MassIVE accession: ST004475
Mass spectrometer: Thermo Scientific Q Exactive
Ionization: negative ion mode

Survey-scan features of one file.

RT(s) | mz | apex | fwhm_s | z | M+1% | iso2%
331 | 248.973 | 3.2e4 | 66 | - | - | -
332 | 111.045 | 1.1e5 | 4 | - | - | -
332 | 215.051 | 1.0e5 | 3 | - | - | -
332 | 179.918 | 7.5e4 | 3 | - | - | -
332 | 122.061 | 5.9e4 | 3 | - | - | -
332 | 235.119 | 3.8e4 | 30 | - | - | -
332 | 76.012 | 3.7e4 | 27 | - | - | -
332 | 113.061 | 3.2e5 | 3 | - | - | -
332 | 155.072 | 3.0e5 | 3 | - | - | -
332 | 103.957 | 3.0e5 | 3 | - | - | -
332 | 459.327 | 2.7e5 | 3 | - | - | -
332 | 264.094 | 2.3e5 | 2 | - | - | -
332 | 363.203 | 1.5e5 | 3 | - | - | -
332 | 180.957 | 1.4e5 | 3 | - | - | -
332 | 105.955 | 1.2e5 | 3 | - | - | -
332 | 421.244 | 1.2e5 | 2 | - | - | -
332 | 168.067 | 1.2e5 | 3 | - | - | -
332 | 265.075 | 1.1e5 | 3 | - | - | -
332 | 379.197 | 1.1e5 | 2 | - | - | -
332 | 305.161 | 1.0e5 | 3 | - | - | -
332 | 437.239 | 9.7e4 | 2 | - | - | -
332 | 519.347 | 9.7e4 | 2 | - | - | -
332 | 241.108 | 8.4e4 | 2 | - | - | -
332 | 224.165 | 8.4e4 | 3 | - | - | -
332 | 391.197 | 8.0e4 | 3 | - | - | -
332 | 352.213 | 7.8e4 | 3 | - | - | -
332 | 403.234 | 7.7e4 | 2 | - | - | -
332 | 375.202 | 7.2e4 | 2 | - | - | -
332 | 495.281 | 7.0e4 | 2 | - | - | -
332 | 477.270 | 6.9e4 | 2 | - | - | -
332 | 346.260 | 6.4e4 | 3 | - | - | -
332 | 387.038 | 6.4e4 | 2 | - | - | -
332 | 95.050 | 6.3e4 | 2 | - | - | -
332 | 137.061 | 6.1e4 | 2 | - | - | -
332 | 321.155 | 5.8e4 | 2 | - | - | -
332 | 235.974 | 5.2e4 | 28 | - | - | -
332 | 405.213 | 3.7e4 | 2 | - | - | -
332 | 109.030 | 3.5e4 | 14 | - | - | -
332 | 535.312 | 3.5e4 | 3 | - | - | -
332 | 123.045 | 3.3e4 | 26 | - | - | -
333 | 352.030 | 1.6e5 | 2 | - | - | -
333 | 385.040 | 1.4e5 | 3 | - | - | -
333 | 490.914 | 8.7e4 | 9 | - | - | -
334 | 338.969 | 3.2e5 | 9 | - | - | -
334 | 134.944 | 1.8e5 | 7 | - | - | -
334 | 97.977 | 1.3e5 | 3 | - | - | -
334 | 239.997 | 1.2e5 | 11 | - | - | -
334 | 156.961 | 8.6e4 | 4 | - | - | -
334 | 157.031 | 4.7e4 | 8 | - | - | -
334 | 228.064 | 4.6e4 | 5 | - | - | -
334 | 162.020 | 3.9e4 | 34 | - | - | -
334 | 670.836 | 6.6e4 | 5 | - | - | -
334 | 785.789 | 5.5e4 | 5 | - | - | -
334 | 187.001 | 4.4e4 | 9 | - | - | -
334 | 137.996 | 4.0e4 | 5 | - | - | -
334 | 134.945 | 3.5e4 | 6 | - | - | -
335 | 630.902 | 2.6e5 | 7 | 1 | 18 | 37
335 | 299.002 | 2.0e5 | 9 | - | - | -
335 | 352.734 | 1.8e5 | 5 | - | - | -
335 | 353.156 | 1.8e5 | 5 | - | - | -
335 | 338.929 | 1.7e5 | 6 | - | - | -
335 | 510.934 | 1.4e5 | 6 | - | - | -
335 | 114.980 | 9.7e4 | 3 | - | - | -
335 | 494.956 | 6.6e4 | 4 | - | - | -
335 | 139.976 | 5.3e4 | 3 | - | - | -
335 | 338.975 | 4.7e4 | 7 | - | - | -
335 | 314.980 | 2.9e5 | 12 | 1 | 7 | -
335 | 648.855 | 2.1e5 | 6 | 1 | 11 | 42
335 | 158.057 | 1.9e5 | 5 | - | - | -
335 | 354.924 | 1.1e5 | 6 | - | - | -
335 | 650.872 | 8.9e4 | 5 | - | - | -
335 | 940.805 | 7.7e4 | 4 | - | - | -
335 | 171.006 | 7.1e4 | 5 | - | - | -
335 | 451.227 | 6.6e4 | 3 | - | - | -
335 | 768.814 | 6.0e4 | 3 | - | - | -
336 | 452.902 | 2.4e5 | 6 | - | - | -
336 | 160.993 | 2.0e5 | 8 | - | - | -
336 | 784.788 | 2.0e5 | 5 | - | - | -
336 | 588.834 | 2.0e5 | 5 | - | - | -
336 | 842.829 | 1.9e5 | 4 | 1 | 15 | 51
336 | 157.930 | 1.8e5 | 8 | - | - | -
336 | 97.977 | 1.7e5 | 5 | - | - | -
336 | 552.894 | 1.6e5 | 5 | - | - | -
336 | 353.160 | 1.4e5 | 5 | - | - | -
336 | 144.973 | 1.4e5 | 8 | - | - | -
336 | 882.763 | 1.3e5 | 5 | - | - | -
336 | 219.006 | 1.2e5 | 8 | - | - | -
336 | 552.876 | 1.2e5 | 6 | - | - | -
336 | 396.979 | 1.2e5 | 7 | - | - | -
336 | 258.964 | 1.0e5 | 5 | - | - | -
336 | 786.785 | 9.9e4 | 5 | - | - | -
336 | 884.762 | 9.2e4 | 5 | - | - | -
336 | 590.832 | 7.9e4 | 3 | - | - | -
336 | 608.911 | 7.3e4 | 4 | - | - | -
336 | 240.952 | 7.1e4 | 7 | - | - | -
336 | 145.969 | 6.3e4 | 6 | - | - | -
336 | 355.919 | 6.0e4 | 7 | - | - | -
336 | 980.740 | 5.9e4 | 3 | - | - | -
336 | 172.985 | 5.8e4 | 6 | - | - | -
336 | 451.231 | 5.7e4 | 4 | - | - | -
336 | 155.501 | 3.9e4 | 4 | - | - | -
336 | 686.811 | 2.7e5 | 6 | 1 | 35 | 53
336 | 550.878 | 2.7e5 | 6 | - | - | -
336 | 454.918 | 2.7e5 | 6 | - | - | -
336 | 412.957 | 2.4e5 | 9 | - | - | -
336 | 352.731 | 1.5e5 | 6 | - | - | -
336 | 728.878 | 1.1e5 | 7 | - | - | -
336 | 436.906 | 8.9e4 | 6 | - | - | -
336 | 143.978 | 8.7e4 | 8 | - | - | -
336 | 328.900 | 7.8e4 | 5 | - | - | -
336 | 730.876 | 6.3e4 | 5 | - | - | -
336 | 534.883 | 5.2e4 | 4 | - | - | -
336 | 512.931 | 4.8e4 | 4 | - | - | -
336 | 414.955 | 4.6e4 | 3 | - | - | -
336 | 632.881 | 4.2e4 | 2 | - | - | -
337 | 490.857 | 1.1e5 | 8 | - | - | -
337 | 604.864 | 8.6e4 | 6 | - | - | -
337 | 114.980 | 7.4e4 | 8 | - | - | -
337 | 450.614 | 6.1e4 | 5 | - | - | -
337 | 388.912 | 5.2e4 | 2 | - | - | -
337 | 426.877 | 4.2e4 | 5 | - | - | -
337 | 158.925 | 2.9e5 | 8 | - | - | -
337 | 392.937 | 1.6e5 | 9 | - | - | -
337 | 294.960 | 9.5e4 | 14 | - | - | -
337 | 454.899 | 7.0e4 | 5 | - | - | -
337 | 339.972 | 5.0e4 | 5 | - | - | -
337 | 212.957 | 4.8e4 | 7 | - | - | -
337 | 826.855 | 4.4e4 | 5 | - | - | -
338 | 418.974 | 1.8e5 | 6 | - | - | -
338 | 158.970 | 1.4e5 | 14 | - | - | -
338 | 240.992 | 1.2e5 | 13 | - | - | -
338 | 294.903 | 9.4e4 | 14 | - | - | -
338 | 87.045 | 6.1e4 | 10 | - | - | -
338 | 284.267 | 5.9e4 | 10 | - | - | -
338 | 223.028 | 4.6e4 | 10 | - | - | -
339 | 392.880 | 9.8e4 | 9 | - | - | -
339 | 516.951 | 8.3e4 | 5 | - | - | -
339 | 614.927 | 4.2e4 | 5 | - | - | -
339 | 390.294 | 4.0e4 | 9 | - | - | -
339 | 173.118 | 3.7e4 | 11 | - | - | -
339 | 152.035 | 3.6e4 | 9 | - | - | -
339 | 128.045 | 6.4e4 | 11 | - | - | -
340 | 361.187 | 1.0e5 | 5 | - | - | -
340 | 150.056 | 8.4e4 | 10 | - | - | -
340 | 346.260 | 7.9e4 | 4 | - | - | -
340 | 449.239 | 7.0e4 | 5 | - | - | -
340 | 321.192 | 6.7e4 | 4 | - | - | -
340 | 136.017 | 6.5e4 | 10 | - | - | -
340 | 182.955 | 6.3e4 | 4 | - | - | -
340 | 315.145 | 6.2e4 | 4 | - | - | -
340 | 403.264 | 5.1e4 | 5 | - | - | -
340 | 511.275 | 5.1e4 | 4 | - | - | -
340 | 463.255 | 4.8e4 | 3 | - | - | -
340 | 221.155 | 4.8e4 | 6 | - | - | -
340 | 121.066 | 4.1e4 | 3 | - | - | -
340 | 519.317 | 4.0e4 | 5 | - | - | -
340 | 459.260 | 3.7e4 | 5 | - | - | -
340 | 170.082 | 3.3e4 | 7 | - | - | -
340 | 180.957 | 1.5e5 | 5 | - | - | -
340 | 305.161 | 1.3e5 | 4 | - | - | -
340 | 460.330 | 1.2e5 | 5 | - | - | -
340 | 419.228 | 1.0e5 | 4 | - | - | -
340 | 241.108 | 9.8e4 | 5 | - | - | -
340 | 357.192 | 8.9e4 | 4 | - | - | -
340 | 495.281 | 7.7e4 | 5 | - | - | -
340 | 139.076 | 7.0e4 | 5 | - | - | -
340 | 301.166 | 6.7e4 | 4 | - | - | -
340 | 393.213 | 6.4e4 | 4 | - | - | -
340 | 90.019 | 6.4e4 | 4 | - | - | -
340 | 142.051 | 6.2e4 | 9 | - | - | -
340 | 479.286 | 6.2e4 | 5 | - | - | -
340 | 261.134 | 5.7e4 | 4 | - | - | -
340 | 195.102 | 5.7e4 | 4 | - | - | -
340 | 167.071 | 5.7e4 | 8 | - | - | -
340 | 401.218 | 5.6e4 | 5 | - | - | -
340 | 153.093 | 5.5e4 | 5 | - | - | -
340 | 359.208 | 5.1e4 | 4 | - | - | -
340 | 335.171 | 5.1e4 | 4 | - | - | -
340 | 553.322 | 5.0e4 | 2 | - | - | -
340 | 151.051 | 4.8e4 | 7 | - | - | -
340 | 493.265 | 4.7e4 | 4 | - | - | -
340 | 165.067 | 4.7e4 | 4 | - | - | -
340 | 204.968 | 4.7e4 | 6 | - | - | -
340 | 201.113 | 4.5e4 | 5 | - | - | -
340 | 451.255 | 4.3e4 | 4 | - | - | -
340 | 239.129 | 4.3e4 | 4 | - | - | -
340 | 377.181 | 4.3e4 | 2 | - | - | -
340 | 166.051 | 4.3e4 | 6 | - | - | -
340 | 572.860 | 4.3e4 | 9 | - | - | -
340 | 235.974 | 4.1e4 | 7 | - | - | -
340 | 417.249 | 4.0e4 | 2 | - | - | -
340 | 359.171 | 4.0e4 | 5 | - | - | -
340 | 551.307 | 3.8e4 | 3 | - | - | -
340 | 125.061 | 3.7e4 | 7 | - | - | -
340 | 361.223 | 3.7e4 | 5 | - | - | -
340 | 303.181 | 3.5e4 | 6 | - | - | -
340 | 535.291 | 3.4e4 | 4 | - | - | -
340 | 461.239 | 3.4e4 | 3 | - | - | -
340 | 517.301 | 3.4e4 | 2 | - | - | -
340 | 195.077 | 3.2e4 | 7 | - | - | -
341 | 155.072 | 3.5e5 | 5 | - | - | -
341 | 159.965 | 3.2e5 | 13 | - | - | -
341 | 363.202 | 2.0e5 | 6 | 1 | 14 | -
341 | 99.045 | 1.7e5 | 6 | - | - | -
341 | 379.197 | 1.6e5 | 4 | - | - | -
341 | 259.119 | 1.4e5 | 5 | - | - | -
341 | 317.160 | 1.2e5 | 5 | - | - | -
341 | 325.184 | 1.2e5 | 10 | - | - | -
341 | 333.155 | 1.2e5 | 4 | - | - | -
341 | 421.244 | 1.2e5 | 4 | - | - | -
341 | 127.040 | 1.1e5 | 12 | - | - | -
341 | 205.989 | 1.0e5 | 5 | - | - | -
341 | 375.202 | 9.8e4 | 4 | - | - | -
341 | 391.197 | 9.4e4 | 4 | - | - | -
341 | 299.150 | 9.3e4 | 4 | - | - | -
341 | 111.045 | 9.2e4 | 5 | - | - | -
341 | 187.097 | 8.6e4 | 8 | - | - | -
341 | 352.213 | 8.2e4 | 6 | - | - | -
341 | 243.124 | 8.1e4 | 5 | - | - | -
341 | 217.108 | 8.1e4 | 4 | - | - | -
341 | 477.270 | 8.0e4 | 4 | - | - | -
341 | 177.077 | 7.8e4 | 8 | - | - | -
341 | 433.244 | 7.1e4 | 5 | - | - | -
341 | 403.234 | 6.3e4 | 5 | - | - | -
341 | 321.155 | 6.3e4 | 4 | - | - | -
341 | 331.176 | 5.6e4 | 5 | - | - | -
341 | 405.213 | 5.5e4 | 6 | - | - | -
341 | 71.013 | 5.3e4 | 7 | - | - | -
341 | 109.030 | 5.2e4 | 4 | - | - | -
341 | 387.202 | 5.2e4 | 5 | - | - | -
341 | 105.038 | 5.2e4 | 7 | - | - | -
341 | 377.218 | 5.1e4 | 4 | - | - | -
341 | 233.103 | 5.1e4 | 4 | - | - | -
341 | 203.092 | 4.8e4 | 5 | - | - | -
341 | 431.228 | 4.8e4 | 3 | - | - | -
341 | 329.161 | 4.6e4 | 5 | - | - | -
341 | 201.077 | 4.5e4 | 8 | - | - | -
341 | 389.218 | 4.5e4 | 5 | - | - | -
341 | 151.076 | 4.5e4 | 4 | - | - | -
341 | 124.040 | 4.4e4 | 8 | - | - | -
341 | 453.234 | 4.4e4 | 2 | - | - | -
341 | 289.129 | 4.3e4 | 4 | - | - | -
341 | 333.192 | 4.3e4 | 3 | - | - | -
341 | 345.155 | 4.3e4 | 4 | - | - | -
341 | 349.187 | 4.2e4 | 2 | - | - | -
341 | 417.213 | 4.2e4 | 5 | - | - | -
341 | 379.234 | 4.2e4 | 4 | - | - | -
341 | 152.047 | 4.1e4 | 4 | - | - | -
341 | 507.280 | 4.1e4 | 5 | - | - | -
341 | 156.067 | 4.1e4 | 6 | - | - | -
341 | 131.035 | 4.0e4 | 7 | - | - | -
341 | 211.134 | 3.9e4 | 8 | - | - | -
341 | 153.056 | 3.7e4 | 16 | - | - | -
341 | 181.135 | 3.5e4 | 7 | - | - | -
341 | 303.145 | 3.5e4 | 5 | - | - | -
342 | 103.957 | 3.1e5 | 9 | - | - | -
342 | 97.066 | 2.0e5 | 5 | - | - | -
342 | 105.955 | 1.7e5 | 8 | - | - | -
342 | 186.104 | 1.6e5 | 9 | 1 | 22 | -
342 | 169.087 | 1.3e5 | 193 | - | - | -
342 | 437.239 | 1.2e5 | 5 | - | - | -
342 | 168.067 | 1.1e5 | 4 | - | - | -
342 | 519.347 | 1.1e5 | 5 | 1 | 37 | -
342 | 95.050 | 9.2e4 | 5 | - | - | -
342 | 137.061 | 8.5e4 | 5 | - | - | -
342 | 435.223 | 7.7e4 | 3 | - | - | -
342 | 275.150 | 7.5e4 | 4 | - | - | -
342 | 277.129 | 7.1e4 | 5 | - | - | -
342 | 345.192 | 6.7e4 | 5 | - | - | -
342 | 297.153 | 6.2e4 | 7 | - | - | -
342 | 435.260 | 6.1e4 | 5 | - | - | -
342 | 291.145 | 5.8e4 | 5 | - | - | -
342 | 319.176 | 5.6e4 | 6 | - | - | -
342 | 461.275 | 5.5e4 | 6 | - | - | -
342 | 415.234 | 5.3e4 | 5 | - | - | -
342 | 535.311 | 5.3e4 | 4 | - | - | -
342 | 491.286 | 5.2e4 | 2 | - | - | -
342 | 253.086 | 5.0e4 | 8 | - | - | -
342 | 275.065 | 5.0e4 | 4 | - | - | -
342 | 327.181 | 4.9e4 | 4 | - | - | -
342 | 235.181 | 4.3e4 | 5 | - | - | -
342 | 105.961 | 4.2e4 | 6 | - | - | -
342 | 175.061 | 4.1e4 | 6 | - | - | -
342 | 447.260 | 4.0e4 | 5 | - | - | -
342 | 185.093 | 3.9e4 | 5 | - | - | -
342 | 245.103 | 3.7e4 | 7 | - | - | -
342 | 285.182 | 3.6e4 | 4 | - | - | -
342 | 219.087 | 3.5e4 | 6 | - | - | -
342 | 445.244 | 3.5e4 | 3 | - | - | -
342 | 473.275 | 3.4e4 | 4 | - | - | -
342 | 257.139 | 3.1e4 | 6 | - | - | -
342 | 150.002 | 1.6e5 | 26 | - | - | -
342 | 224.165 | 1.2e5 | 6 | - | - | -
342 | 215.051 | 1.2e5 | 5 | - | - | -
342 | 123.057 | 1.0e5 | 8 | - | - | -
342 | 137.025 | 8.0e4 | 9 | - | - | -
342 | 137.036 | 7.3e4 | 10 | - | - | -
342 | 96.970 | 6.9e4 | 9 | - | - | -
342 | 93.035 | 6.7e4 | 11 | - | - | -
342 | 144.045 | 5.5e4 | 6 | - | - | -
342 | 99.009 | 5.5e4 | 8 | - | - | -
342 | 124.007 | 5.3e4 | 6 | - | - | -
342 | 108.046 | 4.9e4 | 6 | - | - | -
342 | 231.087 | 4.7e4 | 7 | - | - | -
342 | 102.020 | 3.2e4 | 10 | - | - | -
343 | 109.041 | 1.1e5 | 9 | - | - | -
343 | 148.906 | 9.3e4 | 4 | - | - | -
343 | 179.918 | 8.9e4 | 5 | - | - | -
343 | 251.097 | 7.8e4 | 4 | - | - | -
343 | 112.041 | 7.3e4 | 10 | - | - | -
343 | 116.044 | 7.2e4 | 10 | - | - | -
343 | 122.024 | 5.9e4 | 9 | - | - | -
343 | 183.005 | 5.0e4 | 7 | - | - | -
343 | 122.061 | 4.8e4 | 6 | - | - | -
343 | 289.026 | 4.4e4 | 9 | - | - | -
343 | 161.082 | 4.3e4 | 8 | - | - | -
343 | 158.910 | 3.7e4 | 4 | - | - | -
343 | 181.917 | 3.4e4 | 5 | - | - | -
343 | 144.075 | 3.1e4 | 5 | - | - | -
344 | 148.907 | 1.5e5 | 2 | - | - | -
344 | 173.956 | 1.0e5 | 4 | - | - | -
344 | 166.014 | 5.1e4 | 7 | - | - | -
344 | 159.102 | 4.6e4 | 8 | - | - | -
344 | 245.043 | 4.5e4 | 8 | - | - | -
344 | 215.838 | 4.4e4 | 3 | - | - | -
344 | 120.035 | 4.2e4 | 8 | - | - | -
344 | 173.045 | 3.3e4 | 6 | - | - | -
344 | 127.897 | 3.2e5 | 4 | - | - | -
344 | 146.908 | 3.2e5 | 4 | - | - | -
344 | 94.981 | 3.0e5 | 8 | - | - | -
344 | 134.866 | 2.9e5 | 2 | - | - | -
344 | 180.923 | 2.8e5 | 2 | - | - | -
344 | 136.863 | 2.5e5 | 2 | - | - | -
344 | 114.936 | 2.4e5 | 8 | - | - | -
344 | 171.958 | 2.4e5 | 4 | - | - | -
344 | 155.874 | 2.1e5 | 2 | - | - | -
344 | 145.050 | 1.8e5 | 6 | - | - | -
344 | 219.002 | 1.8e5 | 4 | - | - | -
344 | 174.992 | 1.6e5 | 8 | - | - | -
344 | 88.040 | 1.3e5 | 9 | - | - | -
344 | 195.051 | 1.2e5 | 4 | - | - | -
344 | 95.025 | 9.7e4 | 9 | - | - | -
344 | 172.958 | 9.1e4 | 5 | - | - | -
344 | 116.035 | 9.1e4 | 7 | - | - | -
344 | 136.862 | 8.0e4 | 2 | - | - | -
344 | 157.872 | 7.1e4 | 2 | - | - | -
344 | 278.929 | 6.3e4 | 4 | - | - | -
344 | 154.947 | 5.8e4 | 4 | - | - | -
344 | 376.906 | 5.5e4 | 4 | - | - | -
344 | 91.050 | 5.1e4 | 7 | - | - | -
344 | 96.960 | 5.0e4 | 7 | - | - | -
344 | 87.020 | 4.1e4 | 6 | - | - | -
344 | 110.025 | 4.0e4 | 6 | - | - | -
345 | 162.940 | 3.5e5 | 2 | - | - | -
345 | 158.939 | 2.5e5 | 5 | - | - | -
345 | 251.071 | 2.5e5 | 6 | - | - | -
345 | 74.024 | 2.4e5 | 5 | - | - | -
345 | 138.020 | 2.0e5 | 9 | - | - | -
345 | 104.021 | 1.9e5 | 4 | - | - | -
345 | 116.929 | 1.7e5 | 3 | - | - | -
345 | 119.976 | 1.5e5 | 5 | - | - | -
345 | 126.056 | 1.4e5 | 8 | - | - | -
345 | 116.935 | 1.1e5 | 8 | - | - | -
345 | 156.912 | 1.1e5 | 5 | - | - | -
345 | 72.009 | 8.7e4 | 7 | - | - | -
345 | 159.066 | 8.6e4 | 8 | - | - | -
345 | 314.946 | 8.4e4 | 9 | - | - | -
345 | 236.971 | 7.7e4 | 10 | - | - | -
345 | 135.971 | 6.2e4 | 4 | - | - | -
345 | 220.996 | 5.3e4 | 6 | - | - | -
345 | 99.047 | 5.0e4 | 13 | - | - | -
345 | 232.975 | 4.8e4 | 9 | - | - | -
345 | 72.993 | 4.1e4 | 12 | - | - | -
345 | 79.957 | 3.9e4 | 5 | - | - | -
345 | 149.061 | 3.6e4 | 4 | - | - | -
346 | 203.028 | 3.6e5 | 3 | - | - | -
346 | 157.087 | 1.9e5 | 10 | - | - | -
346 | 278.986 | 1.2e5 | 2 | - | - | -
346 | 82.041 | 8.3e4 | 8 | - | - | -
346 | 156.001 | 6.6e4 | 8 | - | - | -
346 | 376.963 | 6.0e4 | 2 | - | - | -
346 | 360.990 | 3.0e5 | 2 | - | - | -
346 | 418.974 | 2.8e5 | 2 | - | - | -
346 | 265.075 | 1.5e5 | 2 | - | - | -
346 | 157.123 | 1.5e5 | 9 | - | - | -
346 | 363.203 | 1.5e5 | 2 | - | - | -
346 | 317.160 | 1.1e5 | 2 | - | - | -
346 | 259.091 | 1.1e5 | 2 | - | - | -
346 | 333.155 | 1.0e5 | 3 | - | - | -
346 | 361.187 | 8.7e4 | 2 | - | - | -
346 | 347.171 | 7.2e4 | 3 | - | - | -
347 | 201.057 | 2.8e5 | 2 | - | - | -
347 | 97.028 | 1.1e5 | 11 | - | - | -
347 | 180.957 | 8.8e4 | 2 | - | - | -
347 | 171.027 | 1.5e5 | 20 | - | - | -
347 | 764.026 | 7.3e4 | 3 | - | - | -
348 | 203.032 | 2.9e5 | 8 | - | - | -
348 | 591.025 | 2.9e5 | 2 | - | - | -
348 | 381.009 | 2.8e5 | 5 | - | - | -
348 | 346.019 | 2.6e5 | 2 | - | - | -
